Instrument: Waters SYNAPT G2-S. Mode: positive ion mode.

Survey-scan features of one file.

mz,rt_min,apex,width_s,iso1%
236.167,12.65,4.9e2,55,-
193.132,12.65,4.3e2,78,-
151.098,12.65,2.5e2,47,-
375.210,12.65,2.5e2,39,-
184.981,12.65,1.7e2,86,-
189.138,12.65,1.1e2,20,-
273.097,12.73,4.1e2,78,-
231.124,12.73,3.6e2,40,-
337.235,12.73,3.3e2,43,-
180.117,12.73,3.0e2,28,-
387.136,12.73,2.9e2,36,-
249.183,12.73,1.9e2,47,-
127.087,12.73,1.7e2,47,-
228.269,12.73,1.2e2,34,-
336.130,12.78,4.9e2,41,-
150.102,12.78,4.6e2,122,-
138.092,12.78,3.2e2,20,-
155.154,12.78,2.8e2,36,-
178.133,12.78,2.4e2,32,-
335.219,12.78,2.3e2,55,-
269.136,12.78,1.9e2,39,-
174.103,12.78,1.8e2,55,-
175.034,12.78,1.5e2,28,-
221.075,12.86,3.4e2,20,-
307.152,12.86,2.5e2,36,-
275.160,12.86,2.4e2,55,-
123.092,12.92,1.2e3,250,-
137.108,12.92,7.7e2,75,-
339.158,12.92,7.6e2,28,-
151.087,12.92,3.5e2,36,-
277.176,12.92,3.3e2,47,-
179.118,12.92,2.9e2,51,-
279.157,12.92,2.5e2,63,-
172.152,12.92,2.2e2,28,-
265.140,12.92,2.2e2,91,-
203.129,12.92,2.1e2,51,-
457.272,12.92,1.9e2,23,-
234.221,12.92,1.9e2,31,-
148.113,12.92,1.9e2,70,-
317.135,12.98,5.1e2,86,-
